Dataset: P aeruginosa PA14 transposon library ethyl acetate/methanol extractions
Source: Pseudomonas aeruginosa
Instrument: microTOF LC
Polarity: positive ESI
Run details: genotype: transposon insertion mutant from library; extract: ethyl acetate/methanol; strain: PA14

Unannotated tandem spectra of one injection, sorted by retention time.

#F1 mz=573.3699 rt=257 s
minor: m/z 289.196; 284.207; 272.201; 162.052; 173.078; 198.090; 159.072; 240.137
moderate: m/z 287.186
major: m/z 286.181; 288.197

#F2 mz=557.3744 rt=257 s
minor: m/z 273.202; 289.203; 274.180; 284.200; 185.088; 298.218; 184.070; 285.205; 296.202; 199.092; 174.058; 308.151
moderate: m/z 287.187; 271.187
major: m/z 270.185; 286.181; 272.201; 288.195

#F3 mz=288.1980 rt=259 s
minor: m/z 186.086; 172.075; 158.060; 185.082; 183.069; 188.069; 160.073; 146.059; 199.097; 147.066; 176.070
moderate: m/z 159.068; 286.183; 198.092; 175.063; 184.076; 162.055
major: m/z 288.198

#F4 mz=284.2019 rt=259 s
moderate: m/z 186.060; 172.076; 158.060; 185.084; 183.070; 146.060; 226.125; 175.063; 162.056; 212.108; 199.096; 160.073; 188.073; 240.138
major: m/z 184.075; 198.092; 159.068; 284.203

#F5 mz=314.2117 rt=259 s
minor: m/z 175.063; 283.179; 170.053; 185.082; 224.107
moderate: m/z 159.067; 172.075; 188.072; 158.056; 162.056; 296.197; 160.069; 183.062; 184.077; 176.069; 186.089; 212.109
major: m/z 314.211

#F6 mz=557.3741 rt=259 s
minor: m/z 273.206; 289.193; 285.203; 159.065
moderate: m/z 288.194; 271.189; 284.203; 287.180
major: m/z 270.186; 272.201; 286.181

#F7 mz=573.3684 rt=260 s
minor: m/z 272.200; 301.203; 273.211; 397.364; 244.135; 285.198; 401.479; 267.141; 290.217; 159.073
moderate: m/z 287.184; 284.201; 289.194; 298.212; 299.217; 300.199
major: m/z 286.180; 288.193

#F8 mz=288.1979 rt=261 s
minor: m/z 162.055; 184.075; 186.085; 172.075; 188.070; 183.068; 185.082; 158.060; 146.060; 176.067; 160.073; 173.082; 199.095
moderate: m/z 159.068; 286.182; 175.063; 198.091
major: m/z 288.197

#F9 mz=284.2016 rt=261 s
moderate: m/z 172.076; 212.106; 183.070; 174.052; 199.097; 146.060; 226.119; 188.071; 158.060; 185.084; 162.056; 156.080
major: m/z 198.091; 184.075; 186.057; 159.068; 284.201; 175.062

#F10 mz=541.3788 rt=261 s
moderate: m/z 273.205; 271.189
major: m/z 272.202; 270.187

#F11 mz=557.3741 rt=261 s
minor: m/z 271.191; 284.198; 287.183; 289.194; 159.069; 162.053; 285.213; 300.193; 184.079
moderate: m/z 288.196; 286.181; 273.203
major: m/z 272.201; 270.185

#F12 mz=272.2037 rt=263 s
minor: m/z 185.083; 186.089; 160.071; 173.081; 175.063; 168.081; 158.059; 198.090; 187.094; 130.066; 146.060; 161.078
moderate: m/z 159.069; 172.076; 270.187; 184.075
major: m/z 272.203

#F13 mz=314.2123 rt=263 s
minor: m/z 175.064; 312.197; 162.055; 160.071; 188.065; 146.057; 296.202; 158.056; 198.091; 210.087; 216.102; 186.072; 176.066
moderate: m/z 172.076; 184.074; 185.082
major: m/z 314.212; 159.068

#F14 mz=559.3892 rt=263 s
minor: m/z 298.211; 286.179; 271.186; 159.065; 274.196; 143.104; 300.188; 291.193; 175.064; 526.843
moderate: m/z 273.204; 289.204
major: m/z 272.203; 288.196; 270.186

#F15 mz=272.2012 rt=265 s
minor: m/z 175.063; 173.077; 188.072; 146.059; 160.070; 198.092; 202.083; 147.069; 176.065; 168.083; 189.076; 200.072
moderate: m/z 159.068; 270.183; 172.075; 184.076; 185.083
major: m/z 272.200

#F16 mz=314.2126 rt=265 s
minor: m/z 188.069; 186.088; 185.078; 216.102; 146.064; 198.093; 183.067; 174.057
moderate: m/z 172.074; 175.061; 184.075; 162.055; 160.073; 296.202; 176.070; 158.060
major: m/z 314.211; 159.067

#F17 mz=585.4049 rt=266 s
minor: m/z 296.204; 300.204; 297.204; 172.079; 289.200; 314.211; 272.196
moderate: m/z 299.218
major: m/z 298.216; 288.196

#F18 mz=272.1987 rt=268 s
minor: m/z 185.082; 188.073; 176.065; 147.071; 173.086; 160.071; 228.103; 168.081; 202.096; 187.060; 177.067
moderate: m/z 159.067; 175.063; 270.188; 186.057; 172.078; 184.075
major: m/z 272.200

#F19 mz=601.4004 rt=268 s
minor: m/z 312.197; 185.084; 159.071; 198.095; 313.207; 297.206; 316.225; 83.090; 296.191; 461.131; 162.045; 318.201; 161.081; 158.058
moderate: m/z 315.213; 289.201
major: m/z 314.212; 288.198

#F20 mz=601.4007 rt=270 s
minor: m/z 312.196; 172.075; 289.198; 188.070; 298.218; 379.141
moderate: m/z 288.197; 315.211
major: m/z 314.214

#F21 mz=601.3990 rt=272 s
minor: m/z 288.202; 313.200; 162.054; 316.215; 184.079; 185.084; 175.060; 298.217; 174.058; 216.111; 267.182
moderate: m/z 315.217; 312.201
major: m/z 314.212

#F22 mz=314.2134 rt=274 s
minor: m/z 198.092; 186.086; 188.071; 296.202; 202.087; 216.100; 210.093
moderate: m/z 159.068; 184.075; 172.075; 175.063; 185.084; 158.058; 174.058; 160.074; 162.053; 196.076
major: m/z 314.211

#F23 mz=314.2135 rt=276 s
minor: m/z 160.073; 185.083; 186.089; 202.090; 174.060; 189.074; 176.068
moderate: m/z 172.076; 175.063; 184.076; 162.054; 188.071; 296.198; 198.091; 158.062; 146.061
major: m/z 314.214; 159.068

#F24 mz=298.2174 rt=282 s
minor: m/z 160.074; 186.090; 175.061; 210.094; 168.080; 296.202; 173.080; 198.092; 146.062; 158.065; 174.052; 130.064; 196.079
moderate: m/z 159.068; 185.084; 184.075; 172.074
major: m/z 298.218

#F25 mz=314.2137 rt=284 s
minor: m/z 184.075; 186.086; 146.060; 174.054; 173.082; 158.062; 162.056; 160.073; 176.070; 212.105; 296.202
moderate: m/z 159.069; 175.062; 172.075; 188.071; 312.227; 198.093
major: m/z 314.213

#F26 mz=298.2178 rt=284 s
minor: m/z 186.086; 296.200; 210.089; 160.071; 198.088; 173.078; 168.080; 183.066; 175.063; 211.101; 199.093; 200.102; 146.061
moderate: m/z 159.068; 184.075; 185.083; 172.075
major: m/z 298.217

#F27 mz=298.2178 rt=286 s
minor: m/z 186.090; 168.081; 198.093; 173.081; 160.073; 296.199; 210.091; 183.066; 145.052; 175.060; 197.083; 158.058; 146.058
moderate: m/z 159.068; 184.075; 185.083; 172.076
major: m/z 298.219

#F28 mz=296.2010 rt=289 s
minor: m/z 296.203; 210.087; 199.102; 211.097; 160.070; 212.101; 169.090; 95.047; 202.098
moderate: m/z 168.081; 172.076; 198.090; 186.088; 173.083; 158.063
major: m/z 184.076; 159.068; 185.083

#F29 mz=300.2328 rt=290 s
minor: m/z 186.089; 160.070; 173.083; 168.081; 198.088; 158.061; 175.063
moderate: m/z 159.068; 184.075; 172.075; 185.082
major: m/z 300.232; 298.218

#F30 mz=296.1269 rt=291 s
minor: m/z 158.062; 173.086; 199.092; 226.124; 210.101; 246.000; 293.198; 130.064; 237.114; 174.056
moderate: m/z 186.089; 172.075; 198.090; 168.081; 200.102
major: m/z 184.075; 185.083; 159.070

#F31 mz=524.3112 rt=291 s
minor: m/z 269.128; 339.172; 153.122; 287.107
moderate: m/z 221.035; 329.152; 410.210; 306.129; 135.116; 169.043; 171.127; 183.093; 243.149; 311.112; 158.993
major: m/z 211.133; 381.261; 357.190

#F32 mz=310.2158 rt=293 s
minor: m/z 209.081; 187.092
moderate: m/z 198.086; 184.075; 175.060; 210.091; 160.072; 174.049; 186.083; 213.074; 176.073; 245.107; 185.082; 188.076; 212.102; 224.110
major: m/z 159.065; 172.073

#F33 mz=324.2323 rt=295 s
minor: m/z 212.106; 183.071; 211.102; 238.127; 175.060; 210.096; 296.207
moderate: m/z 159.066; 173.080; 185.081; 160.076; 199.094; 186.089; 81.069
major: m/z 324.233; 172.075; 198.091; 184.076

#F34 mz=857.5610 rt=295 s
minor: m/z 382.267; 353.213; 614.564; 358.187; 454.368; 245.132; 172.146; 193.112; 169.049; 287.118; 398.267; 543.289
moderate: m/z 528.321; 381.260; 211.133; 529.319; 357.192
major: m/z 527.320

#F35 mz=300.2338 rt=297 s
minor: m/z 185.082; 186.090; 160.072; 173.081; 168.081; 198.089
moderate: m/z 298.218; 159.068; 184.076; 172.076
major: m/z 300.235

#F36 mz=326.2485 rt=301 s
minor: m/z 183.069; 185.085; 186.090; 200.105; 160.071; 190.039; 212.112; 310.212; 199.091; 238.123; 216.106
moderate: m/z 172.074; 159.066; 198.089; 184.074; 173.081
major: m/z 326.248; 324.231

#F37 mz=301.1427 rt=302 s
moderate: m/z 198.091; 174.049; 186.083; 214.115; 171.069; 185.076; 160.072; 199.092
major: m/z 298.220; 188.072; 175.063; 299.216; 184.072; 172.075; 159.070; 288.177; 230.110; 173.084

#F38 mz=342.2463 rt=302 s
minor: m/z 198.092; 162.053; 158.058; 186.084; 188.066; 238.121; 199.092; 196.082; 160.072; 324.235
moderate: m/z 159.069; 172.074; 340.223; 200.105; 252.142; 244.139; 184.075
major: m/z 342.244

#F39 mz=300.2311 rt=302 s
minor: m/z 174.049; 230.119; 168.080; 186.092; 173.092; 215.086; 185.075; 287.182; 160.067; 213.109; 176.073; 189.076
moderate: m/z 159.068; 184.076; 172.074; 175.056
major: m/z 300.229; 298.214

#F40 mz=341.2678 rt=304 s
moderate: m/z 184.078; 324.227; 160.075; 198.092; 188.070; 226.117; 186.089; 183.071; 162.051; 156.081; 173.083; 196.073; 254.149; 282.182; 132.049
major: m/z 159.069; 172.075; 175.061

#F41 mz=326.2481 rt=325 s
minor: m/z 172.073; 168.089; 186.092; 188.066; 169.090; 261.142; 211.104; 263.113; 213.127; 221.110; 190.037; 199.092; 254.144
moderate: m/z 185.085; 184.075; 159.068; 173.078
major: m/z 326.244

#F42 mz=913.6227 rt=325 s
minor: m/z 409.291; 211.128; 557.358; 187.057; 239.161; 358.184; 381.262; 410.298; 383.209
moderate: m/z 556.352; 553.333; 357.191
major: m/z 555.349

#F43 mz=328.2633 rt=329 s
minor: m/z 186.091; 168.081; 185.083; 160.069; 173.072; 135.121; 175.060; 132.078; 189.033; 245.051; 120.040; 320.137; 198.095
moderate: m/z 184.072; 159.071; 172.077
major: m/z 328.264; 326.250

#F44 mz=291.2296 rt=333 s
minor: m/z 160.064; 183.091; 249.210; 171.060; 218.107; 189.072; 198.093; 200.083; 202.089; 209.099; 260.175; 190.080
moderate: m/z 176.068; 147.065; 188.066
major: m/z 288.198; 289.200; 175.066

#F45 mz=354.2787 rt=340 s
minor: m/z 226.114; 176.099; 201.121; 149.128; 160.063; 186.082; 198.095; 338.246; 187.101; 183.060; 171.077; 184.079
moderate: m/z 352.266; 172.077; 159.069
major: m/z 354.274

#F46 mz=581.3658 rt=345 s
minor: m/z 450.219; 558.678; 412.227; 296.201; 313.090; 507.320; 379.129; 439.242
moderate: m/z 385.216; 239.164; 265.177; 411.233; 357.189; 386.227; 211.132; 436.308
major: m/z 581.363; 435.304

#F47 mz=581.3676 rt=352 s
minor: m/z 436.331; 191.054; 170.045; 187.049; 169.049; 288.199; 240.163; 341.113; 258.144; 383.212; 241.166; 310.180
moderate: m/z 385.224; 386.229; 237.144
major: m/z 581.364; 435.306; 239.162

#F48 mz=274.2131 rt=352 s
minor: m/z 176.065; 172.074; 202.071; 230.153; 242.157; 184.088; 136.048; 158.054; 147.065; 204.133; 109.090; 173.067
moderate: m/z 175.058; 272.200; 259.193; 188.065
major: m/z 274.213; 258.185

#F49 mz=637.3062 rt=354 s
minor: m/z 175.018; 83.049; 141.075; 221.130; 541.368
moderate: m/z 147.118; 526.188; 637.302; 449.143; 394.080; 583.247; 151.010; 469.126
major: m/z 581.241; 337.021; 393.079; 582.238; 525.183

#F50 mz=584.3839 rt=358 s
moderate: m/z 563.351; 438.323; 287.182; 386.224; 565.379; 359.168; 564.326; 383.198; 172.079; 286.181; 411.231; 434.188; 344.180; 466.250
major: m/z 385.219; 437.314; 584.380; 239.160

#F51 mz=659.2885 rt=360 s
minor: m/z 393.074; 371.264; 581.244; 579.402; 582.228; 391.172; 515.320; 656.095
major: m/z 659.286

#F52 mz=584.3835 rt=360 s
minor: m/z 385.219; 147.112; 118.083; 224.107; 257.182; 183.146; 286.179; 564.360; 284.156; 313.094; 285.123; 240.163; 155.143
moderate: m/z 239.168; 437.323; 438.318; 563.364
major: m/z 584.385

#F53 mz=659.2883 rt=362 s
minor: m/z 95.029; 121.080; 516.202; 407.195; 246.030; 342.255; 435.238
moderate: m/z 342.845
major: m/z 659.291

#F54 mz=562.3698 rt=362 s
minor: m/z 79.055; 139.113; 217.120; 481.234; 353.118; 560.438; 342.232; 374.008; 403.204; 421.236; 122.106
moderate: m/z 163.149; 199.167; 181.154; 200.173; 209.191; 559.401
major: m/z 562.368

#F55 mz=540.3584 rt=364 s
minor: m/z 286.186; 258.153; 298.185; 497.334; 284.181; 538.313
moderate: m/z 340.322; 260.175; 341.312; 169.074; 283.260; 537.296; 102.090; 300.291
major: m/z 540.357

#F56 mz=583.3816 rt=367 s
minor: m/z 312.204; 296.205; 270.173; 412.215; 439.225; 211.135; 266.146; 413.252; 314.212; 169.049
moderate: m/z 437.324; 239.160; 386.234; 438.333; 565.384; 286.181
major: m/z 583.379; 385.218

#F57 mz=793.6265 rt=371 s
minor: m/z 679.911; 122.057; 348.344; 94.024
moderate: m/z 406.327; 360.332; 251.186; 249.170; 266.169; 407.330; 222.185; 236.164; 288.197; 206.158; 362.303; 178.123
major: m/z 221.174; 250.181

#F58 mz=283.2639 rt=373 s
minor: m/z 201.081; 146.059; 118.062; 92.046; 176.074; 97.066; 136.123; 71.084; 216.107; 158.070; 172.088; 111.077; 121.101; 147.066
moderate: m/z 174.052; 188.068; 175.060
major: m/z 186.056

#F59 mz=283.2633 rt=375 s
minor: m/z 174.058; 73.059; 158.150; 160.072; 172.075; 109.097; 181.185; 111.070; 159.070; 195.164; 216.098; 140.048; 97.072
moderate: m/z 175.068; 188.068; 202.090; 198.087
major: m/z 186.055

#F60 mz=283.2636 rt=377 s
minor: m/z 135.113; 145.139; 146.059; 97.103; 238.132; 174.050; 187.067; 222.117; 108.054
moderate: m/z 175.066; 198.094; 117.067; 153.125; 172.074; 227.101; 188.073
major: m/z 186.055; 226.097
